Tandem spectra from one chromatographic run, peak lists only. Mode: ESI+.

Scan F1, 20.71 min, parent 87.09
ion 53.0389: 12
ion 58.0655: 5
ion 70.0651: 100
ion 87.0913: 13

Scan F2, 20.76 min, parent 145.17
ion 58.0651: 5
ion 62.9290: 99
ion 72.0805: 3
ion 100.1115: 5
ion 103.9555: 5
ion 121.9656: 100

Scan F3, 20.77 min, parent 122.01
ion 51.3075: 24
ion 53.7797: 19
ion 58.0656: 100
ion 62.7805: 21
ion 69.8735: 24

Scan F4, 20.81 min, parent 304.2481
ion 53.0025: 6
ion 55.0545: 11
ion 69.0701: 74
ion 83.0852: 3
ion 111.1165: 100
ion 199.1687: 12

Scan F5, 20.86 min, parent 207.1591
ion 55.0547: 11
ion 57.0700: 43
ion 62.9029: 5
ion 89.0596: 100
ion 101.0965: 25
ion 107.0699: 6
ion 110.8791: 5
ion 133.0859: 8
ion 143.0294: 6
ion 151.0977: 8

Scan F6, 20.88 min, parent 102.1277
ion 57.0701: 1
ion 58.0652: 15
ion 61.0398: 3
ion 72.0806: 4
ion 74.0966: 21
ion 84.0810: 1
ion 102.1282: 100

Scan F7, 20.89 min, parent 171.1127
ion 55.0547: 10
ion 57.0574: 3
ion 70.0655: 2
ion 72.0445: 21
ion 72.0810: 20
ion 84.0810: 5
ion 89.0708: 9
ion 100.1125: 12
ion 108.0805: 11
ion 111.0920: 14
ion 113.1070: 3
ion 125.1076: 100
ion 141.0450: 2
ion 142.0867: 2
ion 154.0868: 4
ion 171.1133: 88

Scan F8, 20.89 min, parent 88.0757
ion 53.0027: 1
ion 60.0810: 2
ion 70.0650: 57
ion 71.0492: 1
ion 71.0686: 3
ion 73.0431: 1
ion 88.0754: 100

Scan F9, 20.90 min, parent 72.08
ion 53.0364: 1
ion 53.0390: 1
ion 55.0544: 28
ion 56.0498: 1
ion 57.0574: 16
ion 66.9754: 1
ion 68.8825: 1
ion 72.0811: 100

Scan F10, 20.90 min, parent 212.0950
ion 53.0023: 2
ion 58.0653: 17
ion 59.0495: 3
ion 70.0650: 1
ion 72.0807: 11
ion 88.0755: 4
ion 90.0915: 9
ion 123.0110: 12
ion 141.0211: 1
ion 168.0685: 4
ion 212.0960: 100

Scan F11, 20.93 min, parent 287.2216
ion 53.0023: 6
ion 53.8951: 2
ion 55.0543: 13
ion 69.0701: 100
ion 83.0852: 3
ion 111.1166: 95
ion 125.9884: 3
ion 152.0447: 3
ion 160.9786: 3
ion 241.2884: 3

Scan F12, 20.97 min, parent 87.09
ion 53.0390: 10
ion 58.0651: 3
ion 70.0651: 100
ion 87.0920: 16

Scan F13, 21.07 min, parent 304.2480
ion 53.0024: 6
ion 55.0544: 11
ion 69.0700: 69
ion 71.0492: 2
ion 111.1164: 100
ion 199.1684: 13

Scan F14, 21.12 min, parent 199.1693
ion 53.0024: 9
ion 55.0544: 19
ion 69.0701: 100
ion 71.0492: 2
ion 83.0852: 4
ion 111.1166: 76

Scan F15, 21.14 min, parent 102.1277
ion 57.0448: 1
ion 57.0701: 2
ion 58.0653: 14
ion 61.0398: 2
ion 72.0807: 5
ion 74.0965: 19
ion 102.1273: 100

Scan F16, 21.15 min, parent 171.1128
ion 55.0543: 4
ion 57.0574: 10
ion 70.0650: 2
ion 72.0447: 20
ion 72.0807: 16
ion 83.0852: 5
ion 84.0811: 9
ion 89.0708: 11
ion 100.1115: 16
ion 108.0806: 9
ion 110.9046: 2
ion 111.0921: 12
ion 113.1070: 2
ion 114.0913: 3
ion 125.1078: 100
ion 142.0851: 3
ion 151.8457: 2
ion 154.0869: 3
ion 160.9050: 3
ion 171.1135: 90

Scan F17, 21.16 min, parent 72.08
ion 55.0544: 27
ion 56.0494: 1
ion 57.0575: 15
ion 72.0811: 100

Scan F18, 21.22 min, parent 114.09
ion 72.0445: 7
ion 86.0597: 18
ion 86.0710: 46
ion 104.0813: 9
ion 114.0911: 100

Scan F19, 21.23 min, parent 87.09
ion 53.0389: 11
ion 70.0651: 100
ion 87.0920: 20

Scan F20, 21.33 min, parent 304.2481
ion 53.0025: 5
ion 55.0544: 11
ion 69.0700: 72
ion 83.0851: 2
ion 111.1164: 100
ion 199.1687: 13

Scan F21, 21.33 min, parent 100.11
ion 55.0547: 33
ion 58.0290: 4
ion 72.0805: 25
ion 83.0851: 7
ion 100.1115: 100

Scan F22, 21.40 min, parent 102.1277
ion 57.0451: 1
ion 57.0701: 2
ion 58.0656: 13
ion 61.0399: 3
ion 72.0806: 4
ion 74.0965: 24
ion 102.1282: 100

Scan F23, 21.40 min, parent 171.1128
ion 55.0547: 4
ion 56.0494: 2
ion 57.0574: 9
ion 70.0650: 3
ion 72.0446: 18
ion 72.0805: 11
ion 83.0851: 4
ion 84.0810: 4
ion 89.0708: 9
ion 100.1116: 13
ion 105.9905: 2
ion 108.0805: 5
ion 111.0920: 11
ion 113.1069: 3
ion 125.1077: 100
ion 154.0868: 4
ion 171.1134: 91

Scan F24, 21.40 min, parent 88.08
ion 53.0027: 2
ion 53.0389: 2
ion 59.0210: 2
ion 60.0810: 4
ion 70.0650: 100
ion 71.0492: 4
ion 71.0685: 5

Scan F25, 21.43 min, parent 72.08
ion 55.0548: 24
ion 56.0498: 1
ion 57.0575: 14
ion 69.8962: 1
ion 72.0811: 100

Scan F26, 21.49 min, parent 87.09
ion 53.0390: 15
ion 58.0651: 5
ion 70.0650: 100
ion 87.0918: 17

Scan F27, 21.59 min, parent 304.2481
ion 53.0024: 5
ion 55.0544: 13
ion 69.0701: 81
ion 83.0852: 2
ion 111.1165: 100
ion 199.1687: 15

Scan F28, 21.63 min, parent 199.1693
ion 53.0024: 9
ion 55.0548: 12
ion 69.0700: 100
ion 111.1164: 65
ion 171.0882: 2

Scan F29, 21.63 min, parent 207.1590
ion 55.0547: 13
ion 57.0701: 27
ion 69.0080: 5
ion 83.0859: 8
ion 89.0598: 100
ion 101.0965: 11
ion 133.0860: 23
ion 151.0960: 10

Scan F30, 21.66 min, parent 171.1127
ion 55.0547: 4
ion 57.0574: 11
ion 72.0445: 23
ion 72.0805: 13
ion 83.0859: 2
ion 84.0810: 7
ion 89.0708: 8
ion 100.1116: 9
ion 108.0805: 7
ion 111.0921: 15
ion 114.0912: 2
ion 125.1076: 100
ion 171.1132: 85

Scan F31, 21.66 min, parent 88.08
ion 50.9272: 2
ion 60.0810: 2
ion 70.0650: 100
ion 71.0492: 5
ion 71.0686: 5

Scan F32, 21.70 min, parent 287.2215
ion 53.0027: 7
ion 55.0545: 16
ion 69.0700: 100
ion 83.0859: 3
ion 87.8750: 2
ion 111.1164: 87
ion 177.8944: 2
ion 180.9280: 2
ion 199.1688: 4
ion 212.1547: 2

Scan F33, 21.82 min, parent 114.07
ion 86.0712: 100
ion 104.0823: 20

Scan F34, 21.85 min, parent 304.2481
ion 53.0024: 6
ion 55.0547: 10
ion 69.0700: 75
ion 111.1164: 100
ion 199.1682: 12

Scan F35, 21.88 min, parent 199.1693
ion 53.0023: 8
ion 55.0548: 16
ion 57.0705: 2
ion 69.0700: 100
ion 71.0492: 3
ion 83.0859: 5
ion 111.1164: 73

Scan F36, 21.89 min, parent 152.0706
ion 59.0494: 10
ion 65.0387: 14
ion 65.0815: 5
ion 69.0700: 7
ion 110.0598: 100
ion 127.1689: 6
ion 152.0713: 64

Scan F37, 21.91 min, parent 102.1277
ion 57.0447: 2
ion 57.0701: 3
ion 58.0652: 15
ion 61.0398: 3
ion 72.0807: 5
ion 74.0965: 20
ion 102.1272: 100

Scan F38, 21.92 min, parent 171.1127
ion 55.0543: 8
ion 57.0574: 11
ion 72.0447: 20
ion 72.0805: 7
ion 83.0851: 2
ion 84.0810: 7
ion 89.0708: 7
ion 100.1116: 10
ion 108.0805: 9
ion 111.0920: 9
ion 125.1078: 100
ion 154.0868: 3
ion 171.1136: 88

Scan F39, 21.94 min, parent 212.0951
ion 53.0023: 1
ion 58.0653: 15
ion 59.0494: 2
ion 70.0650: 2
ion 72.0807: 11
ion 88.0755: 5
ion 90.0915: 8
ion 123.0110: 15
ion 141.0212: 1
ion 168.0682: 4
ion 212.0961: 100

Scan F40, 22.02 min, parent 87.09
ion 53.0389: 10
ion 58.0651: 9
ion 70.0651: 100
ion 87.0919: 18

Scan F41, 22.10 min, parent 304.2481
ion 53.0025: 5
ion 55.0544: 11
ion 69.0701: 76
ion 83.0852: 2
ion 111.1165: 100
ion 199.1686: 14

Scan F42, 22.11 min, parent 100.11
ion 55.0548: 33
ion 72.0809: 32
ion 83.0852: 8
ion 100.1125: 100

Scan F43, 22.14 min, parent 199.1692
ion 53.0024: 9
ion 55.0545: 19
ion 69.0701: 100
ion 71.0492: 5
ion 83.0852: 4
ion 111.1166: 68
ion 156.0631: 3

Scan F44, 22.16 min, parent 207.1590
ion 51.9318: 5
ion 55.0543: 12
ion 57.0701: 38
ion 72.9739: 6
ion 89.0596: 100
ion 101.0965: 10
ion 108.9868: 7
ion 133.0859: 11
ion 151.0977: 11

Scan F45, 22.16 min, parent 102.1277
ion 57.0451: 2
ion 57.0700: 2
ion 58.0656: 15
ion 61.0399: 4
ion 72.0804: 4
ion 74.0965: 23
ion 102.1281: 100

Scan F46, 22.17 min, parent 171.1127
ion 55.0543: 6
ion 57.0574: 9
ion 72.0446: 13
ion 72.0805: 10
ion 83.0851: 3
ion 84.0810: 10
ion 89.0708: 8
ion 100.1116: 9
ion 108.0805: 11
ion 111.0920: 10
ion 113.1069: 2
ion 125.1078: 100
ion 126.0904: 3
ion 171.1136: 91

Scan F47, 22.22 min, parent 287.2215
ion 53.0027: 8
ion 55.0545: 19
ion 69.0700: 100
ion 72.0886: 2
ion 111.1164: 93
ion 142.9856: 2
ion 149.0955: 2
ion 199.1687: 3

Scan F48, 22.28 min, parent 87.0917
ion 53.0389: 11
ion 58.0655: 4
ion 70.0650: 100
ion 87.0920: 18

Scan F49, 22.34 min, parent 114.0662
ion 86.0604: 2
ion 86.0712: 12
ion 87.0850: 1
ion 114.0657: 100

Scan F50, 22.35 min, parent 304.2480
ion 53.0024: 5
ion 55.0544: 12
ion 69.0701: 76
ion 71.0492: 2
ion 83.0859: 3
ion 111.1165: 100
ion 199.1688: 14

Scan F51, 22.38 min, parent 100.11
ion 55.0544: 27
ion 58.0290: 4
ion 72.0806: 26
ion 83.0851: 14
ion 100.1125: 100

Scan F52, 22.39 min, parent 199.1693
ion 53.0025: 10
ion 55.0544: 15
ion 69.0701: 100
ion 71.0492: 2
ion 83.0851: 5
ion 111.1164: 75

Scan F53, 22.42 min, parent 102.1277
ion 57.0451: 2
ion 57.0700: 2
ion 58.0656: 13
ion 61.0397: 3
ion 72.0806: 5
ion 74.0965: 20
ion 102.1281: 100

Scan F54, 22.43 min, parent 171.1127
ion 55.0547: 8
ion 57.0578: 8
ion 72.0445: 12
ion 72.0807: 10
ion 84.0810: 9
ion 89.0708: 7
ion 100.1125: 9
ion 108.0805: 7
ion 111.0917: 11
ion 125.1076: 100
ion 154.0868: 2
ion 171.1133: 71

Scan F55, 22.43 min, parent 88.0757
ion 53.0023: 1
ion 53.0389: 2
ion 70.0650: 56
ion 71.0492: 3
ion 71.0685: 1
ion 88.0753: 100

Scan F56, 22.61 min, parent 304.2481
ion 53.0025: 5
ion 55.0545: 11
ion 69.0701: 72
ion 83.0852: 3
ion 111.1165: 100
ion 199.1686: 12

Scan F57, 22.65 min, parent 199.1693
ion 53.0024: 9
ion 55.0545: 16
ion 69.0701: 100
ion 83.0858: 2
ion 111.1165: 69

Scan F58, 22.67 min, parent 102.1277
ion 57.0451: 2
ion 57.0701: 1
ion 58.0652: 15
ion 61.0398: 2
ion 72.0806: 5
ion 74.0965: 20
ion 102.1282: 100

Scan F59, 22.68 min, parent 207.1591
ion 50.9986: 4
ion 55.0547: 12
ion 57.0701: 38
ion 73.9442: 6
ion 77.0026: 5
ion 89.0596: 100
ion 101.0965: 8
ion 120.0141: 6
ion 133.0859: 9
ion 151.0977: 9

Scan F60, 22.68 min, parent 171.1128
ion 55.0543: 8
ion 56.0498: 2
ion 57.0575: 12
ion 70.0649: 2
ion 72.0446: 13
ion 72.0806: 11
ion 83.0851: 3
ion 84.0811: 10
ion 89.0707: 7
ion 100.1116: 8
ion 108.0806: 12
ion 111.0918: 12
ion 125.1077: 100
ion 126.0917: 3
ion 171.1135: 92

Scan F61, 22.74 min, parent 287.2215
ion 51.0280: 2
ion 53.0027: 5
ion 55.0547: 13
ion 64.9637: 2
ion 69.0701: 94
ion 111.1165: 100
ion 136.8345: 3

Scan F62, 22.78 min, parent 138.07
ion 87.9360: 9
ion 94.0649: 15
ion 95.0688: 100
ion 96.9570: 21
ion 111.0631: 52

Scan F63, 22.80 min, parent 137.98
ion 94.0650: 12
ion 95.0627: 13
ion 95.0680: 100
ion 96.9570: 34
ion 111.0631: 40
ion 114.9677: 9
ion 134.9503: 7

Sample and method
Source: Homo sapiens
Mass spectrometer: Q Exactive
Preparation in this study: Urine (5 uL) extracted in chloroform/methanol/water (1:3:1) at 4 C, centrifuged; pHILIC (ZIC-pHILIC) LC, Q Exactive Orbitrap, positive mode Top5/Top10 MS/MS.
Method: pHILIC, Q Exactive, positive mode MS/MS
Smoking: NonSmoker
Extract: chloroform/methanol/water (1:3:1)
Clinical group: resistant hypertension patients
Material: urine
Study: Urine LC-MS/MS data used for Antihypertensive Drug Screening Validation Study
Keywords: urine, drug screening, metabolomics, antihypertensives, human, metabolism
